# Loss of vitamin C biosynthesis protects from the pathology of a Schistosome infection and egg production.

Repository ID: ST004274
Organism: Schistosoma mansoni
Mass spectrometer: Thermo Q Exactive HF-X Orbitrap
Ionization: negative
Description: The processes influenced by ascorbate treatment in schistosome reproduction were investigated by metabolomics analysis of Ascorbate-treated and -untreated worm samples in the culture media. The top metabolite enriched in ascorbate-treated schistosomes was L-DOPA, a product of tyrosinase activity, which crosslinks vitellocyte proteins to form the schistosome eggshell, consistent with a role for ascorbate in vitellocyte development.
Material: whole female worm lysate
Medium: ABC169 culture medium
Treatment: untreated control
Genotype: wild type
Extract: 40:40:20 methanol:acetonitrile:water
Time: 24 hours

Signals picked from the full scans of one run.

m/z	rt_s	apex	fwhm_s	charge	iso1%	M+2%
70.817	65	4.1e6	14	-	-	-
283.264	67	1.7e9	9	-	-	-
167.144	67	1.6e7	8	1	15	-
303.233	67	1.5e7	6	1	23	-
311.296	67	1.5e7	9	1	24	-
282.252	67	1.1e7	9	-	-	-
341.196	67	1.1e7	6	-	-	-
465.304	67	9.0e6	12	1	47	-
323.169	67	6.8e6	6	-	-	-
327.233	67	6.6e6	5	1	29	-
249.153	67	6.3e6	6	-	-	-
367.285	67	6.0e6	8	-	-	-
256.312	67	5.8e6	10	-	-	-
307.264	67	5.7e6	5	-	-	-
351.221	67	5.7e6	14	-	-	-
417.210	67	5.7e6	6	-	-	-
277.184	67	5.6e6	3	-	-	-
435.957	67	5.5e6	6	-	-	-
339.327	67	5.4e6	9	-	-	-
325.166	67	5.3e6	11	-	-	-
421.155	67	5.2e6	5	-	-	-
341.206	67	4.9e6	5	-	-	-
339.254	67	4.9e6	6	-	-	-
473.282	67	4.8e6	7	-	-	-
310.283	67	4.5e6	10	-	-	-
355.168	67	4.4e6	7	-	-	-
313.078	67	4.2e6	7	-	-	-
321.210	67	3.9e6	6	-	-	-
339.290	67	3.8e6	6	-	-	-
279.164	67	3.4e6	9	-	-	-
255.233	68	4.4e9	5	1	17	1
297.243	68	2.9e7	8	1	15	-
285.271	68	2.2e7	9	-	-	-
511.472	68	1.7e7	9	1	38	-
253.217	68	1.4e7	9	-	-	-
539.504	68	1.2e7	7	1	38	-
504.177	68	5.0e6	7	-	-	-
325.275	68	4.0e6	7	-	-	-
329.249	68	4.0e6	6	-	-	-
70.817	68	3.9e6	10	-	-	-
409.405	68	3.8e6	7	-	-	-
421.226	68	3.4e6	8	-	-	-
241.217	69	9.2e7	9	1	14	-
239.202	69	3.6e7	8	1	14	-
239.129	69	2.0e7	9	1	9	-
195.139	69	1.6e7	9	1	12	-
212.137	69	1.4e7	11	-	-	-
447.134	69	1.2e7	9	1	16	-
154.063	69	7.7e6	10	-	-	-
367.358	69	6.5e6	9	-	-	-
236.096	69	5.6e6	6	-	-	-
223.134	69	4.8e6	11	-	-	-
311.223	69	4.3e6	9	-	-	-
224.028	69	3.9e6	7	-	-	-
240.059	69	3.5e6	11	-	-	-
227.202	70	1.5e8	9	1	14	-
269.212	70	5.4e7	9	1	15	-
255.307	70	3.5e7	11	1	6	-
255.226	70	2.6e7	12	1	22	-
225.186	70	1.0e7	10	-	-	-
283.351	70	9.4e6	7	-	-	-
255.161	70	7.4e6	12	-	-	-
299.026	70	6.7e6	8	-	-	-
256.158	70	5.5e6	12	-	-	-
229.181	70	5.0e6	11	-	-	-
255.218	70	4.6e6	12	-	-	-
255.205	70	4.4e6	10	-	-	-
295.228	70	4.4e6	9	-	-	-
309.171	70	3.7e6	8	-	-	-
283.228	70	3.3e6	9	-	-	-
213.186	71	4.8e7	8	1	12	-
236.105	71	3.2e7	8	1	16	-
299.259	71	2.2e7	10	1	18	-
297.147	71	1.8e7	7	-	-	-
221.155	71	1.5e7	8	1	18	-
220.147	71	1.3e7	8	1	18	-
255.197	71	1.2e7	9	1	16	-
269.139	71	1.0e7	9	-	-	-
257.212	71	8.4e6	11	-	-	-
211.170	71	7.7e6	9	-	-	-
255.258	71	7.0e6	11	-	-	-
256.315	71	4.7e6	9	-	-	-
285.244	71	3.3e6	8	-	-	-
199.170	72	1.9e8	8	1	12	-
293.176	72	8.6e7	8	1	19	-
197.155	72	5.2e7	7	1	14	-
165.041	72	2.5e7	8	-	-	-
207.139	72	1.1e7	11	-	-	-
233.155	72	1.0e7	8	-	-	-
99.009	72	7.5e6	6	-	-	-
225.378	72	4.2e6	16	-	-	-
255.250	72	4.2e6	11	-	-	-
241.181	73	8.9e6	8	1	17	-
225.062	73	5.9e6	8	-	-	-
313.239	73	5.8e6	12	1	29	-
283.192	73	5.5e6	9	-	-	-
149.009	73	4.2e6	7	-	-	-
256.229	73	3.6e6	8	-	-	-
185.155	74	6.4e7	7	1	8	-
271.228	74	4.0e7	8	1	21	-
